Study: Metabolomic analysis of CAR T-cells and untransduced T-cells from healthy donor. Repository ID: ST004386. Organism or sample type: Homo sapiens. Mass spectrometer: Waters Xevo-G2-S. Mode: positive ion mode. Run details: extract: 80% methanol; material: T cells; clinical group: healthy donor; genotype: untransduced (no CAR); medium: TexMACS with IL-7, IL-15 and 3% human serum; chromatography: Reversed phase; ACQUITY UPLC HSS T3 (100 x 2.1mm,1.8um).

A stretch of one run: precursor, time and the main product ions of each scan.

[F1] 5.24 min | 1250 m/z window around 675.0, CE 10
```
349.21|100
828.16|21
828.32|21
350.22|16
827.99|16
828.49|16
828.66|10
710.14|8
84.97|8
275.17|8
709.99|8
827.82|6
710.28|6
709.85|6
183.11|6
129.11|5
828.82|5
279.12|5
201.06|5
993.59|5
993.79|4
365.19|4
```

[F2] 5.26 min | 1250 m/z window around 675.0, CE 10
```
349.21|100
350.22|15
828.16|13
828.32|13
828.49|10
827.99|10
275.17|7
84.97|7
828.66|7
710.14|5
709.99|5
183.11|5
279.12|4
349.40|4
365.18|4
710.28|4
827.82|4
129.11|4
709.85|4
201.06|4
828.82|3
327.23|3
```

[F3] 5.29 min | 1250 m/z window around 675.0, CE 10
```
349.21|100
828.16|25
823.66|20
84.97|19
350.22|16
129.11|16
279.12|12
423.26|12
706.14|12
201.06|11
709.99|9
275.17|7
993.59|6
988.20|6
84.09|6
106.96|5
96.97|5
136.07|5
122.96|5
365.19|5
124.97|4
327.23|4
```

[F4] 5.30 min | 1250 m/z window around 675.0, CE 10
```
823.66|100
706.14|60
129.11|33
988.20|30
349.21|23
828.16|12
226.14|10
84.97|10
84.09|10
888.04|9
618.00|9
888.54|9
1234.99|7
1235.24|7
788.29|7
830.16|7
423.26|7
279.12|7
886.44|7
569.31|6
```

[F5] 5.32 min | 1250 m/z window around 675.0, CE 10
```
823.66|100
706.14|64
988.19|28
129.11|25
618.00|11
1234.99|9
888.04|8
226.14|8
84.09|8
888.54|7
788.49|7
1235.49|6
829.99|6
1234.74|6
886.44|6
569.31|6
827.99|5
349.21|5
```

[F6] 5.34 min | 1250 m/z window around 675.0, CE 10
```
823.66|100
706.14|65
988.20|27
129.11|22
618.13|12
1234.99|8
1235.24|8
788.49|8
888.04|8
226.14|7
888.54|7
829.99|7
84.09|7
1235.50|6
886.44|6
689.99|5
569.31|5
```

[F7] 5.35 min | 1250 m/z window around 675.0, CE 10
```
823.66|100
706.14|67
988.19|27
129.11|20
618.00|12
888.04|8
829.99|7
1234.99|7
788.49|7
888.54|7
226.14|6
84.09|6
886.44|6
827.82|5
1235.49|5
84.97|5
```

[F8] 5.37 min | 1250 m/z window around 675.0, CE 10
```
823.66|100
706.14|66
988.19|26
129.11|20
618.00|11
84.97|8
888.04|7
788.49|7
830.15|7
888.54|7
84.09|6
226.14|6
827.82|6
886.44|6
1234.99|6
279.12|5
```

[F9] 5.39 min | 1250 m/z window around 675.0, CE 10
```
823.66|100
706.14|66
988.19|25
129.11|21
84.97|15
618.13|10
828.16|9
279.12|9
201.06|9
888.04|7
888.54|7
829.99|7
788.49|7
226.14|7
84.09|7
349.21|6
886.44|6
690.14|6
```

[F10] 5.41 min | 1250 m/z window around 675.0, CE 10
```
823.66|100
706.14|67
84.97|26
988.39|26
129.11|22
279.12|16
201.06|14
828.16|11
618.00|10
349.21|8
830.16|8
136.07|8
788.49|7
84.09|7
888.04|7
888.54|7
226.14|7
122.96|6
106.96|6
96.97|6
```

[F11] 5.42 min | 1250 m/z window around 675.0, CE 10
```
823.66|100
706.28|66
84.97|43
988.19|27
279.12|25
129.11|25
201.06|23
828.16|16
433.24|12
349.21|11
136.07|11
122.96|11
106.96|11
96.97|11
618.12|10
120.96|10
124.97|10
699.47|9
198.95|9
202.12|8
84.09|8
829.99|8
```

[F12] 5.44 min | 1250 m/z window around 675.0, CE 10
```
823.66|100
823.83|97
824.00|70
823.50|69
706.29|62
706.14|62
84.97|61
824.16|48
706.00|46
706.43|46
279.12|36
706.57|32
201.06|31
129.11|29
823.33|27
824.33|26
988.19|24
988.39|24
433.24|22
828.33|21
828.16|21
705.86|18
```

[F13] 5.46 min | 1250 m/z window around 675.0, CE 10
```
823.83|100
823.66|95
84.97|87
824.00|73
823.50|71
706.14|64
706.28|60
279.12|56
706.43|50
706.00|47
824.16|47
201.06|46
433.24|34
706.57|33
129.11|33
823.33|29
988.20|27
824.33|26
828.16|25
988.39|23
828.32|23
96.97|23
```

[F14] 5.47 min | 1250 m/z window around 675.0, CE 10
```
84.97|100
823.66|83
823.83|81
279.12|62
823.99|59
823.50|59
201.06|52
706.14|50
706.28|47
824.16|40
706.43|40
706.00|37
433.24|31
129.11|29
828.16|28
828.32|25
823.33|25
96.97|25
122.96|24
106.96|24
706.57|23
136.07|22
```

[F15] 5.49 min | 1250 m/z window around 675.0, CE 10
```
84.97|100
279.12|63
823.83|60
823.66|57
201.06|52
824.00|49
823.50|42
706.14|37
706.29|34
706.00|30
824.16|29
706.43|29
129.11|26
828.32|26
828.16|25
96.97|25
106.96|24
124.97|24
122.96|24
706.57|22
120.96|21
136.07|20
```

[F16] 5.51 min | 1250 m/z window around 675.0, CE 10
```
84.97|100
279.12|60
201.06|52
823.66|46
823.83|43
823.50|35
433.24|34
706.14|32
824.00|31
706.28|31
96.97|25
106.96|25
122.96|24
828.32|22
824.17|21
124.97|21
828.16|21
706.43|21
120.96|21
136.07|20
129.11|20
198.95|19
```

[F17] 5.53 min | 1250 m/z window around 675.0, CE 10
```
84.97|100
433.24|72
279.12|58
201.06|50
823.66|35
823.83|32
823.50|28
824.00|26
706.14|25
828.16|24
96.97|23
706.28|23
122.96|23
106.96|23
124.97|23
828.32|21
120.96|21
136.07|20
827.99|18
198.95|18
129.11|18
97.98|17
```

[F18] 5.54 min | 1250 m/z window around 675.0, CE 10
```
84.97|100
433.24|84
279.12|59
201.06|51
823.66|34
823.83|30
96.97|26
106.96|25
828.16|25
122.96|22
124.97|22
120.96|22
706.14|21
136.07|21
828.32|20
823.50|20
97.98|19
198.95|19
823.99|18
129.11|17
434.24|17
706.43|16
```

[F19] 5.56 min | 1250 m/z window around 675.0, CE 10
```
84.97|100
433.24|59
279.12|55
201.06|53
823.66|27
495.19|25
96.97|24
823.83|24
319.20|24
106.96|24
124.97|23
122.96|22
120.96|20
828.32|20
97.98|19
136.07|19
198.95|19
823.99|19
823.50|19
828.16|18
706.28|16
129.11|15
```

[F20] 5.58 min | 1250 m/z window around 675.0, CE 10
```
84.97|100
279.12|63
201.06|54
433.24|39
407.22|28
319.20|27
495.19|26
96.97|24
106.96|24
124.97|24
122.96|23
120.96|22
823.83|20
198.95|20
823.66|19
97.98|19
824.00|17
136.07|17
828.33|17
828.16|16
823.50|15
393.24|15
```

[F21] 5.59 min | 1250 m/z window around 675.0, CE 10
```
84.97|100
279.12|61
201.06|55
407.22|29
433.24|27
495.19|26
96.97|26
106.96|24
122.96|22
319.20|21
120.96|21
124.97|20
198.95|19
97.98|18
136.07|18
823.66|17
823.82|16
393.24|16
823.49|15
140.97|14
824.00|13
154.99|13
```

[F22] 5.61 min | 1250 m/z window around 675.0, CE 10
```
84.97|100
279.12|61
201.06|54
495.19|30
96.97|26
407.22|24
106.96|24
124.97|23
122.96|23
120.96|20
198.95|20
136.07|19
393.24|18
97.98|18
433.24|16
823.66|15
823.83|15
828.16|15
140.97|14
104.02|13
182.95|13
202.12|13
```

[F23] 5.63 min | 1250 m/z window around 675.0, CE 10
```
84.97|100
279.12|60
201.06|50
495.19|25
407.22|24
122.96|24
96.97|24
106.96|23
467.29|22
120.96|21
124.97|21
198.95|19
136.07|19
97.98|18
138.99|15
393.24|14
140.97|14
202.12|14
823.66|14
823.83|13
280.12|13
154.99|12
```

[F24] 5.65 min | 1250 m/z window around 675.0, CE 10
```
84.97|100
279.12|65
201.06|53
467.29|45
393.24|27
407.22|25
96.97|25
122.96|24
106.96|24
124.97|22
120.96|22
198.95|19
97.98|19
136.07|19
202.12|14
828.16|13
140.97|13
495.19|13
280.12|13
138.99|13
182.95|13
154.99|12
```

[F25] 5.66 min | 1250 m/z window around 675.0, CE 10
```
393.24|100
84.97|26
394.25|19
467.29|17
279.12|15
201.06|14
106.96|6
122.96|6
124.97|6
96.97|6
120.96|5
136.07|5
407.22|5
409.22|5
198.95|5
97.98|5
395.25|4
468.29|4
202.12|3
140.97|3
371.26|3
154.99|3
```

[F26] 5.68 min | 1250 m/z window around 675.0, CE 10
```
393.24|100
394.25|17
393.44|4
409.22|4
84.97|4
371.26|3
395.25|3
467.29|3
279.12|2
201.06|2
133.10|2
393.60|2
89.07|1
96.97|1
106.96|1
```

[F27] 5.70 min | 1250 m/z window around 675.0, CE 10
```
393.24|100
394.25|19
393.44|5
409.22|5
371.26|4
395.25|3
84.97|3
133.10|3
393.60|2
467.29|2
279.12|2
89.07|1
201.06|1
177.13|1
```

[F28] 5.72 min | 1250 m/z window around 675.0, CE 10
```
393.24|100
394.25|19
409.22|5
393.44|5
371.26|4
395.25|3
84.97|3
133.10|3
393.60|2
279.12|2
467.29|2
201.06|1
89.07|1
177.13|1
```

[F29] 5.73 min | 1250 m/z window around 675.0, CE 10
```
393.24|100
394.25|17
84.97|5
409.22|5
393.44|4
371.26|4
395.25|3
279.12|3
201.06|3
133.10|2
467.29|2
393.60|2
89.07|1
96.97|1
106.96|1
122.96|1
177.13|1
124.97|1
120.96|1
362.27|1
136.07|1
198.95|1
```

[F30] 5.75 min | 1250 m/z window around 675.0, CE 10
```
393.24|100
394.25|17
84.97|12
279.12|7
362.27|6
201.06|6
333.18|5
409.22|5
371.26|4
467.29|4
395.25|4
393.44|4
301.15|3
124.97|3
106.96|3
96.97|3
122.96|3
133.10|2
120.96|2
97.98|2
198.95|2
136.07|2
```

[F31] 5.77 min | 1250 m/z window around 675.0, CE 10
```
393.24|100
84.97|23
394.25|18
333.18|15
279.12|14
301.15|13
362.27|12
201.06|12
467.29|9
96.97|6
106.96|5
409.22|5
124.97|5
122.96|5
407.22|4
371.26|4
120.96|4
97.98|4
136.07|4
198.95|4
395.25|4
140.97|3
```

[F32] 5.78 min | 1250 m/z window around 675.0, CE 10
```
393.24|100
84.97|32
301.15|20
279.12|19
407.22|19
394.25|19
201.06|16
333.18|15
467.29|13
362.27|11
96.97|8
106.96|8
122.96|7
124.97|7
120.96|7
349.21|6
198.95|6
409.22|6
136.07|6
97.98|6
140.97|5
371.26|4
```

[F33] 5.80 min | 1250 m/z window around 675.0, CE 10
```
393.24|100
84.97|45
407.22|38
279.12|26
201.06|23
394.25|20
301.15|18
467.29|11
96.97|11
333.18|11
122.96|11
349.21|11
124.97|10
106.96|9
120.96|9
198.95|9
136.07|8
97.98|8
408.23|7
409.22|7
138.99|7
362.27|7
```

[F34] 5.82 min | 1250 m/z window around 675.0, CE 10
```
393.24|100
84.97|63
407.22|38
279.12|36
201.06|33
394.25|19
106.96|15
122.96|15
96.97|14
477.27|14
124.97|13
332.19|12
120.96|12
97.98|11
349.21|11
136.07|11
198.95|11
301.15|10
333.18|10
182.95|9
140.97|8
138.99|8
```

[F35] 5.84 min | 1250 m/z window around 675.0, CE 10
```
393.24|100
84.97|84
279.12|50
201.06|43
477.27|28
332.19|27
407.22|25
106.96|20
96.97|19
394.25|19
124.97|18
122.96|18
120.96|16
198.95|15
97.98|15
136.07|15
140.97|12
138.99|11
349.21|11
333.19|11
182.95|10
104.02|10
```

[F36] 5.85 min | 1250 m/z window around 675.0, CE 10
```
84.97|100
393.24|92
279.12|59
201.06|49
477.27|43
332.19|29
106.96|25
96.97|24
124.97|23
122.96|22
120.96|19
136.07|18
97.98|17
394.25|17
198.95|16
407.22|14
140.97|13
154.99|13
280.12|12
467.29|12
118.93|12
182.95|12
```

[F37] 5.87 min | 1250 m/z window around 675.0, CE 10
```
84.97|100
393.24|71
279.12|56
201.06|48
477.27|44
96.97|25
106.96|24
122.96|22
124.97|20
120.96|17
97.98|17
198.95|16
136.07|16
332.19|15
138.99|14
467.29|14
140.97|13
104.02|13
394.25|13
319.20|12
154.99|12
182.95|12
```

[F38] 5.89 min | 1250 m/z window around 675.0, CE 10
```
84.97|100
393.24|59
279.12|57
201.06|56
477.27|33
319.20|28
122.96|25
96.97|24
106.96|24
124.97|22
467.28|22
120.96|20
198.95|19
97.98|18
136.07|15
138.99|15
140.97|14
154.99|13
280.12|12
180.93|12
182.95|12
104.02|12
```

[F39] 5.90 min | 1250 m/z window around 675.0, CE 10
```
84.97|100
279.12|60
201.06|52
393.24|46
477.27|43
319.20|31
106.96|24
96.97|24
122.96|23
467.29|21
120.96|21
124.97|20
333.18|19
198.95|19
97.98|18
136.07|17
280.12|15
140.97|15
138.99|14
154.99|13
182.95|13
104.02|12
```

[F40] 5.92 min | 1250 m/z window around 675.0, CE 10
```
84.97|100
477.27|84
279.12|55
201.06|51
393.24|36
333.18|29
96.97|24
106.96|21
122.96|21
124.97|21
478.28|20
120.96|18
97.98|18
198.95|17
136.07|16
319.20|14
182.95|12
280.12|12
154.99|12
467.29|12
104.02|12
180.93|11
```

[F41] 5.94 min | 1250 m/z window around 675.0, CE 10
```
477.27|100
84.97|77
279.12|44
201.06|42
393.24|25
478.27|25
333.18|23
96.97|19
122.96|18
106.96|18
124.97|17
120.96|15
198.95|14
97.98|13
136.07|12
202.12|10
140.97|10
182.95|10
138.99|10
154.99|9
104.02|9
118.93|9
```

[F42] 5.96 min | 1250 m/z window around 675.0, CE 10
```
477.27|100
84.97|65
279.12|41
201.06|33
478.27|23
996.69|18
393.24|18
122.96|16
96.97|15
106.96|14
124.97|14
333.18|13
120.96|12
198.95|12
97.98|12
136.07|11
202.12|11
997.69|10
138.99|10
280.12|9
154.99|9
104.02|9
```

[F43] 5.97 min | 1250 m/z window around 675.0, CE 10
```
477.27|100
84.97|72
279.12|44
201.06|39
996.69|35
478.27|23
997.69|20
96.97|18
393.24|18
106.96|17
124.97|16
122.96|16
202.12|14
120.96|14
97.98|13
198.95|12
216.14|12
136.07|12
333.18|10
140.97|10
451.25|10
280.12|9
```

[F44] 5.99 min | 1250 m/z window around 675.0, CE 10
```
84.97|100
477.27|85
279.12|60
201.06|52
996.69|48
451.25|35
997.69|28
216.14|24
122.96|24
96.97|24
106.96|23
202.12|22
1279.89|22
124.97|21
393.24|21
478.27|20
120.96|19
511.31|19
539.22|19
136.07|18
97.98|17
198.95|17
```

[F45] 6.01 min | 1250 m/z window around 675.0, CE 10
```
84.97|100
279.12|60
201.06|53
477.27|48
511.32|46
539.22|40
451.25|36
996.68|29
437.27|28
1279.89|25
96.97|25
106.96|24
124.97|23
122.96|22
216.14|21
202.12|21
120.96|20
521.30|19
1280.89|19
198.95|18
997.69|17
393.24|17
```

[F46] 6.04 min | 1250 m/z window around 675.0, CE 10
```
511.32|100
84.97|98
279.12|57
539.22|54
201.06|50
437.27|35
451.25|28
512.32|24
96.97|23
363.23|22
106.96|22
124.97|22
122.96|22
120.96|19
198.95|18
477.27|17
1279.89|17
97.98|17
393.24|16
202.12|15
136.07|15
216.14|14
```

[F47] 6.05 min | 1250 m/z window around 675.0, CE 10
```
511.32|100
84.97|87
335.13|59
437.27|55
539.22|54
279.12|52
201.06|45
451.25|34
363.23|28
512.32|24
96.97|22
713.48|21
106.96|21
124.97|19
122.96|19
216.14|18
97.98|17
120.96|17
198.95|16
289.13|16
136.07|15
91.06|15
```

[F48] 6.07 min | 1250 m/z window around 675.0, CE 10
```
437.27|100
335.13|33
438.28|21
84.97|14
511.32|12
279.12|8
289.13|8
201.06|7
336.14|7
713.48|6
539.22|6
128.06|6
451.25|5
453.25|5
439.28|5
216.14|5
91.06|4
363.23|4
96.97|3
106.96|3
415.29|3
159.10|3
```

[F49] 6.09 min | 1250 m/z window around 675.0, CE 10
```
437.28|100
438.28|21
335.14|11
453.25|5
437.48|5
415.29|4
439.28|4
133.10|3
84.97|2
289.12|2
336.14|2
437.65|2
128.06|2
89.07|1
279.12|1
201.06|1
91.06|1
177.13|1
511.32|1
432.32|1
```

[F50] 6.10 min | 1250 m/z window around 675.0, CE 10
```
437.28|100
438.28|24
335.14|9
453.25|6
415.29|5
437.48|5
439.28|4
133.10|3
437.65|3
89.07|2
336.14|2
84.97|2
289.12|2
177.13|1
432.32|1
437.76|1
454.25|1
128.06|1
416.29|1
437.54|1
438.65|1
```

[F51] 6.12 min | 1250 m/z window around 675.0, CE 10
```
437.28|100
438.28|23
335.13|7
453.25|5
415.29|5
437.48|5
439.28|4
133.10|3
437.65|2
84.97|2
89.07|2
177.13|1
432.32|1
336.14|1
289.13|1
454.25|1
416.29|1
437.76|1
279.12|1
437.54|1
```

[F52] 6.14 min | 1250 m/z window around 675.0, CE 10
```
437.27|100
438.28|20
453.25|5
335.13|5
415.29|4
437.48|4
439.28|4
84.97|3
133.10|3
437.65|2
279.12|2
201.06|2
89.07|1
177.13|1
432.32|1
336.14|1
454.25|1
```

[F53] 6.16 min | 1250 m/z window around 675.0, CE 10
```
437.27|100
438.28|20
84.97|7
335.13|5
453.25|5
415.29|4
437.48|4
279.12|4
439.28|4
201.06|3
133.10|3
96.97|2
511.32|2
106.96|2
124.97|1
122.96|1
97.98|1
120.96|1
454.25|1
136.07|1
89.07|1
198.95|1
```

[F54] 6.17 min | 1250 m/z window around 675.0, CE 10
```
437.27|100
438.28|20
84.97|12
279.12|7
201.06|7
335.13|6
453.25|5
415.29|4
439.28|4
96.97|3
106.96|3
122.96|3
437.48|3
124.97|2
133.10|2
120.96|2
97.98|2
198.95|2
136.07|2
451.25|2
138.99|2
511.32|2
```

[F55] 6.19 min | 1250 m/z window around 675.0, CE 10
```
437.27|100
438.28|21
84.97|18
451.25|12
279.12|11
201.06|9
335.13|6
453.25|6
415.29|5
393.24|4
521.30|4
96.97|4
216.08|4
106.96|4
439.28|4
124.97|4
122.96|4
120.96|3
198.95|3
97.98|3
136.07|3
138.99|3
```

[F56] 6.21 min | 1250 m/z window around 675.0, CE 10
```
437.27|100
451.25|29
84.97|27
438.28|21
279.12|15
201.06|14
393.24|9
521.30|8
453.25|7
335.13|7
216.08|7
96.97|6
106.96|6
452.26|6
122.96|6
124.97|5
415.29|5
439.28|5
120.96|5
198.95|5
97.98|4
136.07|4
```

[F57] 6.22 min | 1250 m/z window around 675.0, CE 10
```
437.27|100
84.97|35
451.25|32
438.28|22
279.12|22
201.06|18
521.30|17
226.09|11
393.24|9
96.97|8
106.96|8
453.25|7
124.97|7
122.96|7
97.98|7
216.09|7
452.26|7
210.12|6
335.13|6
120.96|6
198.95|6
208.08|6
```

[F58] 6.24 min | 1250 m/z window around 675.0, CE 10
```
437.27|100
84.97|50
377.21|31
279.12|30
201.06|26
451.25|23
438.28|22
521.30|22
226.09|18
210.12|13
96.97|12
124.97|11
106.96|11
122.96|10
511.32|10
136.07|9
97.98|9
120.96|9
477.27|8
198.95|8
393.24|8
453.25|7
```

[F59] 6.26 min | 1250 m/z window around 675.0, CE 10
```
437.27|100
377.21|76
84.97|64
279.12|42
201.06|34
521.30|23
438.28|21
96.97|15
106.96|15
451.25|14
124.97|14
122.96|13
226.09|13
378.21|13
97.98|12
136.07|12
477.27|12
198.95|11
120.96|11
511.32|10
210.13|9
138.99|9
```

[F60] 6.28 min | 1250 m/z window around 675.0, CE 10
```
437.27|100
84.97|85
377.21|78
521.30|57
279.12|51
201.06|44
438.28|22
124.97|21
96.97|21
122.96|19
106.96|18
97.98|16
522.30|15
120.96|15
136.07|15
198.95|14
378.21|14
451.25|12
477.27|12
280.12|11
140.97|11
138.99|10
```

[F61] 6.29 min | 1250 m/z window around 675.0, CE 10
```
521.30|100
84.97|81
437.27|73
279.12|48
377.21|38
201.06|37
522.30|26
216.14|22
96.97|20
430.28|19
106.96|17
124.97|17
122.96|16
438.28|16
120.96|15
97.98|14
198.95|13
136.07|13
138.99|10
465.23|10
140.97|10
104.02|9
```

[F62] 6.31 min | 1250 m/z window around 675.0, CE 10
```
521.30|100
84.97|47
437.27|35
522.30|27
279.12|26
201.06|24
216.14|17
430.28|16
96.97|11
106.96|11
124.97|10
377.21|9
122.96|9
120.96|9
97.98|8
198.95|8
438.28|8
465.23|7
136.07|7
523.31|6
138.99|6
104.02|6
```

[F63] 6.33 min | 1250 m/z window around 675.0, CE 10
```
521.30|100
84.97|38
522.31|26
279.12|22
437.27|22
201.06|20
96.97|9
106.96|8
216.14|8
122.96|8
124.97|8
430.28|7
555.35|7
97.98|7
523.31|7
120.96|7
198.95|6
136.07|6
565.33|6
467.29|5
138.99|5
280.12|5
```
